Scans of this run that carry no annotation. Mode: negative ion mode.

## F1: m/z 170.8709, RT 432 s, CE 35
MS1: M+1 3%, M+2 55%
50-100%: 126.8802
10-50%: 102.9562
0-10%: 125.8723

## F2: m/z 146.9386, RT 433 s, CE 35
50-100%: 61.9878
10-50%: 89.0237 / 102.9314
0-10%: 100.9254 / 102.9480 / 133.9999

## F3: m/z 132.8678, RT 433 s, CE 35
50-100%: 100.9330 / 115.9199 / 132.8670
10-50%: 99.9251 / 102.9314
0-10%: 71.0131 / 78.9582 / 96.9689

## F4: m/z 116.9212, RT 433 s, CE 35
50-100%: 99.9251

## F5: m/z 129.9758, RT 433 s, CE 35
50-100%: 61.9878
10-50%: 88.0396
0-10%: 54.0279 / 66.0974 / 97.9305 / 117.8372

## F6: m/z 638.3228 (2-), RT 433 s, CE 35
50-100%: 638.3188
10-50%: 145.0970 / 173.4641 / 173.4731 / 395.1907 / 602.3099 / 629.3116
0-10%: 90.7623 / 157.5761 / 216.1338 / 339.4128 / 479.5198 / 492.7899 / 608.2811

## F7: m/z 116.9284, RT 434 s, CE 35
50-100%: 99.9251 / 116.9278

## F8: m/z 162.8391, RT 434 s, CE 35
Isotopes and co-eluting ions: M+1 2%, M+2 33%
50-100%: 162.8382
0-10%: 94.9244 / 128.0098 / 141.0616

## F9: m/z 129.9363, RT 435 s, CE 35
50-100%: 61.9878
10-50%: 88.0397
0-10%: 73.9955 / 112.9892

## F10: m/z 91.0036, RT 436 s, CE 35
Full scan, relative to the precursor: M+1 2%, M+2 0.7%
50-100%: 55.1291 / 56.3190 / 60.8206 / 64.6471 / 69.5693 / 80.3635 / 85.5658 / 87.9069

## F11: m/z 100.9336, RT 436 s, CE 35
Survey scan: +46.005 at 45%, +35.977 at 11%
50-100%: 52.7990 / 55.2884 / 58.4402 / 61.6448 / 65.5417 / 67.9785 / 82.4918 / 97.0730

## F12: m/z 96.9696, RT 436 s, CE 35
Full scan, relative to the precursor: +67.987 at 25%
50-100%: 78.9584
10-50%: 79.9567 / 96.9690

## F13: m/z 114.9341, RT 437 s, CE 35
50-100%: 97.9307 / 114.9333
0-10%: 50.0809

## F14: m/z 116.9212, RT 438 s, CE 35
50-100%: 99.9251

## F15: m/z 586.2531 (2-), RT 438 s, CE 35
50-100%: 577.2437 / 586.2488
10-50%: 129.0662 / 181.0973 / 577.7454
0-10%: 87.0558 / 104.0346 / 113.0713 / 224.1394 / 337.1866 / 339.1658 / 369.1759 / 469.2396 / 685.2479

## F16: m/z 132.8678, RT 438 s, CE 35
50-100%: 100.9329 / 115.9200 / 132.8670
10-50%: 99.9252 / 102.9314
0-10%: 78.9583 / 96.9688 / 102.9371 / 115.0028

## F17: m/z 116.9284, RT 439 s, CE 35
50-100%: 99.9251 / 116.9278

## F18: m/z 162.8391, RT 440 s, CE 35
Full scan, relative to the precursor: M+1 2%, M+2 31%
50-100%: 162.8382
0-10%: 94.9244 / 118.9913 / 120.8804 / 124.1113 / 138.0718

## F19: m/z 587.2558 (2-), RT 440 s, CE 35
50-100%: 587.2495
10-50%: 87.0558 / 129.0661 / 577.7446 / 578.2456
0-10%: 96.0084 / 104.0344 / 113.0714 / 173.4692 / 181.0970 / 224.1387 / 337.1851 / 339.1669 / 569.2457

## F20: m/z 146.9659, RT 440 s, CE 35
50-100%: 61.9878
10-50%: 89.0236 / 102.9311 / 102.9479
0-10%: 102.9369 / 146.9647

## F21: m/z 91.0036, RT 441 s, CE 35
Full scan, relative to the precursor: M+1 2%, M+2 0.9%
50-100%: 52.4120 / 55.1291 / 56.3857 / 68.8353

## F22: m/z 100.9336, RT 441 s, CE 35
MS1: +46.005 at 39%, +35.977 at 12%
50-100%: 54.3206 / 65.2902 / 66.1340 / 78.7687 / 81.6704

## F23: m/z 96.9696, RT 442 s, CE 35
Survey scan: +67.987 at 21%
50-100%: 78.9584
10-50%: 79.9567 / 96.9689

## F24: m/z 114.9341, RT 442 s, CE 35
50-100%: 97.9307 / 114.9333
0-10%: 50.5945 / 53.7197 / 54.8618 / 56.2617 / 58.4246 / 60.3650 / 71.5339 / 80.1660 / 80.2170 / 106.6635 / 109.0392 / 109.3614

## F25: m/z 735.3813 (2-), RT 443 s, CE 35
50-100%: 242.1498 / 726.3705 / 735.3741
10-50%: 128.0343 / 145.0972 / 173.4678 / 241.0929 / 534.2899 / 552.3008 / 717.3629 / 717.8582 / 726.8712
0-10%: 196.1443 / 198.1600

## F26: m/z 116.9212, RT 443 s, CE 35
50-100%: 99.9251

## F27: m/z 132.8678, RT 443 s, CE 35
50-100%: 100.9329 / 115.9200
10-50%: 99.9250 / 102.9313 / 132.8671
0-10%: 102.9371 / 115.0027

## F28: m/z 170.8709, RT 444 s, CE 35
50-100%: 126.8802
10-50%: 102.9560
0-10%: 78.9584

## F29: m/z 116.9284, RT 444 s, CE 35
50-100%: 99.9251 / 116.9277
0-10%: 100.9252

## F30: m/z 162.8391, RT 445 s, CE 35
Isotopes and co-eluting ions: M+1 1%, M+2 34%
50-100%: 162.8382
0-10%: 94.9242 / 122.1500 / 122.1557

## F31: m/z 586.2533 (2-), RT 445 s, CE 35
50-100%: 586.2476
10-50%: 87.0556 / 128.0344 / 129.0662 / 181.0974 / 339.1658 / 550.2469 / 577.2421 / 577.7415
0-10%: 113.0713 / 173.4630 / 224.1393 / 469.2388 / 685.2450

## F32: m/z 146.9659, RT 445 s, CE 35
50-100%: 61.9878
10-50%: 89.0236 / 102.9312 / 102.9372 / 102.9483
0-10%: 50.9862 / 85.9620 / 95.8924 / 100.9254 / 101.0636 / 120.9016 / 139.9357 / 146.9647

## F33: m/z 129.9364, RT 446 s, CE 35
50-100%: 61.9879
10-50%: 88.0397
0-10%: 128.0551

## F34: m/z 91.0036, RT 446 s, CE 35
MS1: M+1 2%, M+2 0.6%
50-100%: 63.2514 / 63.2540 / 64.7814 / 69.4880

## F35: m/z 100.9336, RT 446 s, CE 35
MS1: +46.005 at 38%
50-100%: 53.3934 / 54.4961 / 61.2238 / 61.5979 / 82.3380

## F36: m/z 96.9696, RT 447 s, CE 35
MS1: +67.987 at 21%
50-100%: 78.9584
10-50%: 79.9567 / 96.9689

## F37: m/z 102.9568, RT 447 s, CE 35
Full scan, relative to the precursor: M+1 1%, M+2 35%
50-100%: 50.4626 / 56.6149 / 70.0371 / 75.6547 / 82.2916 / 82.9794 / 99.4728 / 100.3027

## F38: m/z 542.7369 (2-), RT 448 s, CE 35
50-100%: 533.7281 / 542.7329
10-50%: 88.0398 / 129.0662 / 181.0971 / 312.1550 / 534.2304 / 598.2173
0-10%: 87.0557 / 128.0344 / 180.1019 / 223.1075 / 339.1658 / 477.6962

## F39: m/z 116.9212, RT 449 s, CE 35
50-100%: 99.9251
0-10%: 100.9252

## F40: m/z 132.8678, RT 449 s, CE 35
50-100%: 100.9330 / 115.9200
10-50%: 99.9251 / 102.9314 / 132.8671
0-10%: 115.0029

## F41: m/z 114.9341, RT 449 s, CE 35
50-100%: 97.9307 / 114.9333
0-10%: 50.4626 / 64.5603 / 87.6601

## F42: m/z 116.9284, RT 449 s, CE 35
50-100%: 99.9251 / 116.9277

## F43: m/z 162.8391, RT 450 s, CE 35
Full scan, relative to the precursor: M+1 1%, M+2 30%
50-100%: 162.8381
0-10%: 89.9680 / 94.9242 / 100.0110 / 117.1477 / 119.0491 / 145.8897

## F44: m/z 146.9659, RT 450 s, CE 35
50-100%: 61.9878
10-50%: 102.9311
0-10%: 57.0559 / 89.0238 / 100.9249 / 100.9328 / 107.8598 / 133.0236

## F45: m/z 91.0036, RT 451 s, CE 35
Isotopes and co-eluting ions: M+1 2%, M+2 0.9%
50-100%: 53.9408 / 59.5528 / 60.1173 / 69.5008 / 83.4338 / 84.3319

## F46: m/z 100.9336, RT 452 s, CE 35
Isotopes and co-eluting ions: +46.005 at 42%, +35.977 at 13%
50-100%: 52.4979 / 54.4979 / 63.6669 / 77.2134 / 78.0702 / 93.2039

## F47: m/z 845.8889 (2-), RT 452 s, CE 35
50-100%: 115.0505 / 181.0973 / 845.8819
10-50%: 96.0085 / 109.0162 / 113.0714 / 145.0611 / 173.4681 / 224.1395 / 225.0869 / 339.1657 / 384.2023 / 402.2132 / 836.8776

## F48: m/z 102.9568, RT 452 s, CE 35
50-100%: 53.0299 / 59.2775 / 77.8103

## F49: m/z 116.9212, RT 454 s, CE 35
50-100%: 99.9251
0-10%: 100.9253

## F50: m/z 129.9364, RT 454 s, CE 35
50-100%: 61.9878
10-50%: 88.0395
0-10%: 85.0468

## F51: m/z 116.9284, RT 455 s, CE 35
50-100%: 99.9251 / 116.9278
0-10%: 100.9252

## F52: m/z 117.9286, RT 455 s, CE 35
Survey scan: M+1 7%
50-100%: 100.9253 / 117.9279
10-50%: 99.9252 / 101.9232

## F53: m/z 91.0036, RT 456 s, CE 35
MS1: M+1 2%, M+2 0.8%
50-100%: 50.4211 / 54.0771 / 58.5625 / 60.7371 / 76.2050

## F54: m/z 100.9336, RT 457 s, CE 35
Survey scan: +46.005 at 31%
50-100%: 56.9055 / 71.9130

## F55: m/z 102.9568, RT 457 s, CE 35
50-100%: 66.6696 / 74.9612

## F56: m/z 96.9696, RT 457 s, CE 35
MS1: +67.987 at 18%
50-100%: 78.9584
10-50%: 79.9567 / 96.9690

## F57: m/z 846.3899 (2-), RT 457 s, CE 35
50-100%: 109.0162 / 115.0506 / 181.0971 / 846.3856
10-50%: 73.0400 / 96.0083 / 113.0712 / 145.0607 / 173.4645 / 224.1382 / 225.0869 / 402.2120 / 836.8765 / 837.3725

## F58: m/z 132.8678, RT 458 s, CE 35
50-100%: 100.9329 / 115.9199
10-50%: 99.9251 / 102.9314 / 132.8671
0-10%: 102.9370 / 115.0027

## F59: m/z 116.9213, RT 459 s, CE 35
50-100%: 99.9251
0-10%: 100.9253

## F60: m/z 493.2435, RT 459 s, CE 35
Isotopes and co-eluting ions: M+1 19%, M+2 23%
50-100%: 73.0293 / 95.9641 / 96.0811 / 129.0836 / 195.0764 / 212.1023 / 311.2131 / 404.2096 / 475.1838

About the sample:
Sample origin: Homo sapiens
MS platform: Thermo Fusion Tribrid Orbitrap
This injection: treatment: none (non-IBD control); material: colon biopsy; clinical group: non-IBD control; factor: Control; sample source: Biopsy; chromatography: Reversed phase; ACQUITY UPLC CSH C18 (100 x 1 mm, 1.7 um)
Project: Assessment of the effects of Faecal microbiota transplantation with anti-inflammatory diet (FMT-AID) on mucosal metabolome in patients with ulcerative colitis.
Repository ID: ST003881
